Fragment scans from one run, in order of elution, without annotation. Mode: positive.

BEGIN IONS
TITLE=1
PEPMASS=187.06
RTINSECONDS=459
70.0661 3
83.0864 8
88.0224 69
103.8528 2
104.9930 9
145.1651 2
147.1220 2
169.0983 3
187.0582 100
END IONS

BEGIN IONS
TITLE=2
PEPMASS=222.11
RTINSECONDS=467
58.0662 42
78.0024 4
95.9020 4
98.9759 7
116.9860 10
119.0498 30
134.9965 5
136.0622 100
138.9560 5
178.1227 45
212.8738 5
218.9164 4
END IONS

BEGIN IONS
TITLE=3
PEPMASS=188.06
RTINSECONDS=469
83.0864 8
88.0223 100
141.1177 4
188.0615 47
END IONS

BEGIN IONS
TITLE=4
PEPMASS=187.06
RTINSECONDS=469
57.0706 1
62.0548 1
83.0864 3
88.0223 29
104.0174 1
104.9930 1
105.0485 1
132.9780 1
187.0581 100
END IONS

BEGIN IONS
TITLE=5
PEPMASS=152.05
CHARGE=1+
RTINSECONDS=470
58.0661 26
59.0740 33
65.0860 3
152.0473 100
END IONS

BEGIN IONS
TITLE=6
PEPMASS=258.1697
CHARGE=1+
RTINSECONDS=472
58.0661 97
75.0265 5
123.1172 21
212.8414 5
258.1702 100
END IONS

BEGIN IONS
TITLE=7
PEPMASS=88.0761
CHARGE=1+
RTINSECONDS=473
70.0661 30
71.0694 1
72.0454 6
72.0817 13
88.0764 100
END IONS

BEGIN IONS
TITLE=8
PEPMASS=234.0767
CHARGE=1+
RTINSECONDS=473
104.9123 4
112.0738 37
144.9932 100
234.0765 63
END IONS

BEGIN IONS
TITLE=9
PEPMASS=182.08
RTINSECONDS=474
81.9362 3
83.0761 2
83.0858 4
98.9759 15
100.0511 5
116.9861 25
134.9971 12
182.0816 100
END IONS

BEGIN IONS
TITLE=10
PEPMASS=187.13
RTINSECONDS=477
59.9911 3
83.0863 16
88.0223 100
104.9929 10
130.9388 4
142.0694 2
157.8893 2
159.0812 2
187.1264 53
END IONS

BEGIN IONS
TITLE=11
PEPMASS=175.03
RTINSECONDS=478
98.9848 6
128.1009 10
129.0220 10
129.1051 100
140.0796 2
157.0167 30
175.0274 37
END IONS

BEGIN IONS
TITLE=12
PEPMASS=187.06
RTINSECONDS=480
61.8977 2
66.8920 1
83.0864 12
88.0223 70
94.0834 2
104.9930 3
105.0489 2
120.0696 2
142.0691 2
157.0673 2
187.0581 100
END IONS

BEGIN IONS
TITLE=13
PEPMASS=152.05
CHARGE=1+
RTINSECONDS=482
58.0662 19
59.0740 32
75.8924 3
152.0475 100
END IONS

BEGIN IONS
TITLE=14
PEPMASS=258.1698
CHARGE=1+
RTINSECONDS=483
58.0662 100
84.0816 6
123.1173 27
140.1441 5
258.1705 90
END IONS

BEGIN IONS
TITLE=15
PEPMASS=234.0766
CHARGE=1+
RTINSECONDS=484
63.0876 5
70.0304 5
93.8787 5
112.0739 33
144.9935 100
149.1478 5
234.0776 62
END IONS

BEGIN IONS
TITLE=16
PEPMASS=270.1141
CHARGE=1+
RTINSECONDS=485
50.0664 6
60.0454 100
86.0415 37
104.0520 90
104.9928 6
212.0948 7
218.0985 6
256.0376 7
270.1156 10
END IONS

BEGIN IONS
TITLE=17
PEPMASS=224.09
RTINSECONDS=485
83.9517 4
107.0496 16
120.0448 18
161.0601 60
165.0553 6
206.0825 34
221.0511 4
224.0920 100
END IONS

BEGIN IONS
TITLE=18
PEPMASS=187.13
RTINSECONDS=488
64.9391 2
83.0864 15
88.0224 100
104.9928 3
187.1268 53
END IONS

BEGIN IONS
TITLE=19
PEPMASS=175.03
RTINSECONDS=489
69.0344 3
82.0804 2
84.0452 4
92.8801 2
98.9849 17
120.0701 2
128.0708 4
128.1014 5
129.0218 25
129.1050 100
140.0798 3
156.0660 15
157.0167 54
175.0273 86
END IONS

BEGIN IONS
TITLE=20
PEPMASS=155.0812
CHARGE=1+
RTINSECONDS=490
58.0662 4
64.9071 3
84.0448 5
95.0611 77
96.0646 4
131.9619 10
137.0712 100
149.9726 10
155.0819 71
END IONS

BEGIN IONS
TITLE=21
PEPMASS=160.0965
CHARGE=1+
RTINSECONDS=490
70.0660 22
114.0556 4
114.0919 42
118.9680 8
142.0864 3
154.1161 2
160.0972 100
END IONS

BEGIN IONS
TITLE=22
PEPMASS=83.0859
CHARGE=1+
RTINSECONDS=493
53.0033 4
55.0553 100
83.0863 14
END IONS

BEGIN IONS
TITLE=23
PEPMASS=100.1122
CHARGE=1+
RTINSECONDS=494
55.0553 44
59.0614 15
83.0863 100
84.0896 5
100.1127 26
END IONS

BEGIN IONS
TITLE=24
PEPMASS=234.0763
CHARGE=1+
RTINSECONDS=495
112.0738 38
114.9174 3
144.9932 100
168.1689 4
177.8078 4
234.0771 61
END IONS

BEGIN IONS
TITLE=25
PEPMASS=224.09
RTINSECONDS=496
67.9774 4
107.0498 10
161.0602 26
165.0546 6
167.8699 4
192.7785 4
206.0821 10
224.0926 100
END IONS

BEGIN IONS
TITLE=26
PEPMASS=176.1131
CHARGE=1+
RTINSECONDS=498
98.9848 9
129.1051 100
140.0794 3
149.0237 14
157.0164 5
176.1135 3
END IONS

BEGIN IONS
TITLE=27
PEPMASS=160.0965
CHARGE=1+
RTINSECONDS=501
70.0661 41
88.0768 2
114.0556 6
114.0920 65
118.9681 2
130.9189 1
133.0655 2
142.0865 6
154.9653 2
160.0972 100
END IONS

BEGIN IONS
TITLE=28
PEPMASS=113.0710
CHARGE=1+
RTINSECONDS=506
68.0504 2
69.0345 5
69.0708 1
70.0294 1
70.0660 3
71.9528 1
79.0552 1
86.0609 7
87.0448 1
95.0611 8
96.0450 1
96.0815 1
97.0657 1
113.0716 100
END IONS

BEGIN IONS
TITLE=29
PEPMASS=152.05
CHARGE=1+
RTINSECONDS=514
58.0662 24
59.0741 34
86.1234 5
109.9643 4
134.0604 8
152.0477 100
END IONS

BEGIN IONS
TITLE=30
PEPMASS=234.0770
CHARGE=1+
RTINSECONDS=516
112.0740 30
144.9932 100
215.7742 4
234.0769 68
END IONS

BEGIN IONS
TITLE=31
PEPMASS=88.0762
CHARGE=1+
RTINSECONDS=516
70.0661 31
72.0454 4
72.0817 22
88.0765 100
END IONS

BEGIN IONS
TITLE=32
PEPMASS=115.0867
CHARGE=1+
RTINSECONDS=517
56.0505 1
68.0505 1
70.0661 16
71.0501 2
79.0551 1
80.0507 1
88.0765 3
97.0768 12
98.0608 22
115.0872 100
END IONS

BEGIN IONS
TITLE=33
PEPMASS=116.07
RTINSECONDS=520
70.0661 100
71.0694 3
88.0765 7
98.0606 5
116.0712 26
END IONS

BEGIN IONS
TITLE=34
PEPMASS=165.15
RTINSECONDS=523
87.1004 2
88.1067 86
101.0092 6
119.0195 44
120.0203 2
124.0247 14
125.0261 2
133.1275 2
137.0301 7
142.0353 100
143.0365 14
148.1273 52
160.0453 11
165.1538 3
END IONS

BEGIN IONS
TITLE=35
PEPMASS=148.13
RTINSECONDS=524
65.0395 4
88.0767 2
88.1067 100
105.0340 2
112.8519 2
121.0289 40
148.1274 45
END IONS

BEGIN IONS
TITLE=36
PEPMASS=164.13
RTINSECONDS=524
58.0662 3
78.9528 3
88.1067 80
101.0092 9
102.0920 7
119.0194 36
120.1025 11
124.0247 11
133.1276 2
137.0299 9
142.0353 94
148.1275 40
160.0460 12
164.1285 100
END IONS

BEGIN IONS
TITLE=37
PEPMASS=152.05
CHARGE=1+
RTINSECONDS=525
58.0661 21
59.0739 29
70.9246 3
134.0602 4
152.0475 100
END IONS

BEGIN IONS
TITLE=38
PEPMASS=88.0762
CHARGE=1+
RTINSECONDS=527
70.0661 30
72.0453 4
72.0817 19
72.9990 1
88.0765 100
END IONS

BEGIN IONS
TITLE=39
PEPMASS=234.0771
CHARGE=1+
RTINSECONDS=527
66.0981 4
103.9925 4
112.0740 25
144.9934 100
234.0769 49
END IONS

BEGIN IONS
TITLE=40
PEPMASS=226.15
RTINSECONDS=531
60.0454 100
74.0611 3
90.0557 5
107.0498 3
114.9622 4
125.0727 3
200.9750 2
209.1290 38
END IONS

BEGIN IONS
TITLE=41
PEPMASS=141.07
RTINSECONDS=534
56.9658 15
60.0452 3
71.9529 9
81.0455 12
95.0608 3
98.9761 90
99.9794 11
116.9865 100
118.9676 5
119.0196 11
123.0557 64
134.9969 60
135.9998 3
141.0661 35
END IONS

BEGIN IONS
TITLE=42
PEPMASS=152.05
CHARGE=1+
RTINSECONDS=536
58.0662 23
59.0740 37
135.0556 9
135.8599 4
152.0477 100
END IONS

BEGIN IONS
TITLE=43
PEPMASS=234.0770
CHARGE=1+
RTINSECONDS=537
57.0739 4
95.8700 5
112.0741 26
123.8759 6
144.9936 100
234.0771 57
END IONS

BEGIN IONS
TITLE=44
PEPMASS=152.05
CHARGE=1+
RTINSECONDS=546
58.0661 27
59.0740 34
142.1609 4
152.0475 100
END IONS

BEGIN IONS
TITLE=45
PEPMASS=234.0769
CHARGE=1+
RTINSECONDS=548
88.0223 3
112.0741 29
126.8803 4
144.9933 100
234.0769 52
END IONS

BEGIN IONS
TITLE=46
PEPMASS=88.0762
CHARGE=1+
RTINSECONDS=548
70.0661 32
71.0696 1
72.0454 4
72.0817 25
88.0765 100
END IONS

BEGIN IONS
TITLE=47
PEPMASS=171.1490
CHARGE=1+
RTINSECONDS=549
72.0454 49
83.0864 11
89.0718 85
171.1497 100
END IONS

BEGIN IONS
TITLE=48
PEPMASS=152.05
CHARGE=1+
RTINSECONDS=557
58.0661 23
59.0740 28
107.9856 3
134.0600 6
152.0475 100
END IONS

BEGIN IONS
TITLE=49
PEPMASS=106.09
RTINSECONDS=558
70.0660 79
88.0765 100
106.0868 83
END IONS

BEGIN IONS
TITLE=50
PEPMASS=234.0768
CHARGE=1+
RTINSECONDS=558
79.8940 2
112.0738 38
144.9933 100
234.0773 59
END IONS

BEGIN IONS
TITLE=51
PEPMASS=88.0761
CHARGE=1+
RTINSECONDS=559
70.0661 38
72.0453 4
72.0817 23
88.0765 100
END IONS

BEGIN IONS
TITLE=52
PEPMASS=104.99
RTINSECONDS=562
70.0660 76
88.0765 100
END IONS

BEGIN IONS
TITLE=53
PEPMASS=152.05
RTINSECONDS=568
58.0662 28
59.0740 33
134.0600 5
152.0477 100
END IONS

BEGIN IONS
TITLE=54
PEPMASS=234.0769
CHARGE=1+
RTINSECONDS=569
112.0738 29
144.9933 100
234.0778 63
END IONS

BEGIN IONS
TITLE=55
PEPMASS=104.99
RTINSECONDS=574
70.0661 83
88.0765 100
END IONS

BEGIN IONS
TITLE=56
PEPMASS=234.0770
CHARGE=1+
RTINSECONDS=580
112.0739 32
144.9933 100
234.0776 58
END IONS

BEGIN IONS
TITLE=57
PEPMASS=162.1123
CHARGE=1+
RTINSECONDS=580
55.0553 18
72.0452 5
73.0657 28
84.0816 20
90.0557 46
102.0920 89
103.0954 2
105.0341 5
144.1024 2
162.1128 100
END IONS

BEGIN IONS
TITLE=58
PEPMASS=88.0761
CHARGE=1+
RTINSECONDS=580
68.0504 1
70.0661 36
72.0453 4
72.0817 17
88.0765 100
END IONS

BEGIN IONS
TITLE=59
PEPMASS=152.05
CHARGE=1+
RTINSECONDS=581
58.0661 25
59.0740 29
69.0792 3
70.9052 3
134.0603 5
152.0475 100
END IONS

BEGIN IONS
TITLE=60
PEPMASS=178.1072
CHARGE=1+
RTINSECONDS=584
58.9044 3
88.0221 27
88.0768 11
114.0922 14
132.1023 100
139.9557 3
149.0236 3
160.0971 4
166.2032 3
178.1078 81
END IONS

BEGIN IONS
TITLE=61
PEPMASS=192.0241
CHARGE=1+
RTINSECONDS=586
62.9827 13
162.0143 100
168.1554 7
192.0250 43
END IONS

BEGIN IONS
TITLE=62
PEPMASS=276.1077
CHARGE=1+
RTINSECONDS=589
58.0661 4
70.0280 3
72.9497 3
84.0454 6
126.0553 53
138.0553 100
144.0660 24
168.0661 28
186.0761 26
234.0757 5
276.1080 4
END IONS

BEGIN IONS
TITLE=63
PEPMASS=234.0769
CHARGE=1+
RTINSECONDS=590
112.0736 30
144.9933 100
234.0774 66
END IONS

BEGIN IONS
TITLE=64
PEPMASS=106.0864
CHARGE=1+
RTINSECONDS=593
53.0396 7
58.0662 29
60.0455 100
70.0661 51
71.0502 12
88.0401 15
88.0765 77
106.0871 46
END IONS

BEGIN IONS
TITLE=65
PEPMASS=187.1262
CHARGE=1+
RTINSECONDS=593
83.0864 12
88.0224 100
109.9988 2
138.0550 4
187.1267 52
END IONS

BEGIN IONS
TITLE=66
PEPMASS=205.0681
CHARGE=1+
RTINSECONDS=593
57.0709 15
62.9827 3
116.0534 17
133.0887 3
142.0356 13
149.0237 100
163.9688 5
205.0687 46
END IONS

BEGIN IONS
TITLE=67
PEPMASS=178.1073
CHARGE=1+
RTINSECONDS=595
74.0610 5
88.0221 10
88.0765 10
114.0919 13
132.1022 100
133.1057 4
160.0978 3
178.1078 82
END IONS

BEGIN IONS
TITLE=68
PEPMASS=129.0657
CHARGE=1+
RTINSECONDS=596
58.0662 2
60.0453 2
69.0345 8
72.0455 2
83.0612 7
84.0452 51
86.0607 13
88.0759 2
112.0403 2
129.0663 100
END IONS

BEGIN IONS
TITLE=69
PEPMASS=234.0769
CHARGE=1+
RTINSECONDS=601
112.0738 31
144.9933 100
234.0776 58
END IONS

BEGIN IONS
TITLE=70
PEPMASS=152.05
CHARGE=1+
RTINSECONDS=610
58.0661 23
59.0740 26
79.8684 3
88.0056 3
134.0603 4
152.0477 100
END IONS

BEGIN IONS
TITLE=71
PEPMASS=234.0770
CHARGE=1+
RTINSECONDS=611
112.0740 29
144.9934 100
234.0777 59
END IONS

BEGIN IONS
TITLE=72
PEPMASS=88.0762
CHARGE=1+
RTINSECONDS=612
70.0661 34
72.0454 4
72.0817 14
88.0765 100
END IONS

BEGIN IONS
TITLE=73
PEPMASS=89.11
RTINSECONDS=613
70.0660 43
71.0694 6
72.0453 24
72.0817 100
END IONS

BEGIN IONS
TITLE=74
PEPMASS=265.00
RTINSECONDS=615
72.9107 3
162.1632 3
223.9773 35
241.9879 100
256.0039 18
END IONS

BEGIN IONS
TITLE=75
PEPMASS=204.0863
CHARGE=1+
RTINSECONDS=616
84.0452 4
88.0400 18
112.0763 7
114.0556 8
126.0555 15
128.0708 33
130.0866 8
138.0552 22
140.0706 36
149.0238 29
158.0816 100
168.0659 4
186.0765 76
188.0562 7
END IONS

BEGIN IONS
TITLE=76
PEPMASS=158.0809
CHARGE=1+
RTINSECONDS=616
56.0505 23
58.0662 26
70.0661 27
74.9317 17
76.9288 16
82.0659 15
86.0608 18
88.0766 20
100.0764 89
112.0763 100
114.0555 32
128.0710 51
130.0866 65
140.0709 24
END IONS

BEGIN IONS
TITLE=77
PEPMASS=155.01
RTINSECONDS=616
57.0345 14
98.9848 100
155.0106 13
END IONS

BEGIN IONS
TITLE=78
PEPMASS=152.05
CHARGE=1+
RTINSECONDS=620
53.0173 2
55.0028 2
58.0661 26
59.0740 39
77.0319 2
134.0605 3
152.0475 100
END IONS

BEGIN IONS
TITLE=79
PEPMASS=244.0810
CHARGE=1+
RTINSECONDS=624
70.0662 4
84.0173 4
84.0451 6
97.0292 49
130.0504 100
166.1836 4
180.0654 17
212.8465 4
226.0726 27
END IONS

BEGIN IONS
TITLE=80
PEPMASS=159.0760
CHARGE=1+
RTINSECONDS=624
58.0660 3
70.0297 3
70.0660 9
76.9289 20
85.0767 4
87.0926 4
100.0768 3
102.0557 11
112.0765 3
113.0717 11
114.0555 32
131.0819 100
142.0501 4
159.0772 9
END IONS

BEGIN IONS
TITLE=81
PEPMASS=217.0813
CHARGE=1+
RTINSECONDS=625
60.0455 11
70.0660 7
84.0451 39
88.0396 6
106.0504 100
111.0449 3
116.0346 7
126.0550 7
153.0664 7
155.0704 7
171.0765 2
173.0814 3
199.0711 4
217.0816 9
END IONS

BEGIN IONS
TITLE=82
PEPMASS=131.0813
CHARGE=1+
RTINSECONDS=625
56.0505 30
58.0661 19
60.0454 14
72.0691 16
72.0814 6
84.0452 61
85.0485 6
85.0767 34
86.0608 14
87.0925 6
88.0401 27
102.0557 100
114.0557 8
131.0816 90
END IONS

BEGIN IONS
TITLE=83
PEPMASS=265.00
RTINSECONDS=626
71.8786 3
105.8792 3
223.9768 41
241.0312 4
241.9874 100
256.0032 26
265.0038 78
END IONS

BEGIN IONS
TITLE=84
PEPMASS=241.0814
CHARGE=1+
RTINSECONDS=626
60.0455 3
84.0452 100
85.0657 28
102.0557 3
103.0763 2
129.0661 4
130.0505 26
169.9451 2
223.0705 2
241.0814 13
END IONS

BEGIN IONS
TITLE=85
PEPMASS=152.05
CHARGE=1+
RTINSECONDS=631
58.0662 25
59.0740 33
107.0856 3
134.0604 6
152.0474 100
END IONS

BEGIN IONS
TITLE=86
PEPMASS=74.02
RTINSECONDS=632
50.4337 75
58.6154 86
63.3685 100
65.9823 82
END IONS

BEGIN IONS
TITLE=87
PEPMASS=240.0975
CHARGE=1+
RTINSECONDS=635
60.0453 8
84.0451 19
95.0614 26
130.0500 5
166.0978 17
194.0927 79
196.1085 7
212.1031 21
222.0885 6
240.0985 100
END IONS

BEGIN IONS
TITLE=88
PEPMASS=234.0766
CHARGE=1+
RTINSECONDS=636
101.8782 4
112.0740 39
144.9932 100
234.0773 62
END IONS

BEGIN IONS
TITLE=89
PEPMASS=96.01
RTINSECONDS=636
54.0348 50
68.0505 100
END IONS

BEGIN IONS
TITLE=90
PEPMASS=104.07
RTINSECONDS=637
50.9530 10
53.8991 11
58.0661 100
60.0819 22
104.0716 30
END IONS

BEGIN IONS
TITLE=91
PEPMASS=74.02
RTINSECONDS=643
73.0850 11
74.0245 43
74.0609 9
74.0973 100
END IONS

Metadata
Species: Mesorhizobium_sp
Acquired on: Q Exactive
Preparation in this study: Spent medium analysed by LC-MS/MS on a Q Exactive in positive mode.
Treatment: bacterial isolate incubation in plant exudates
Material: spent medium
Method: Q Exactive, positive mode, LC-MS/MS
Strain: URHA0056
Project: Avena isolates exudates uptake
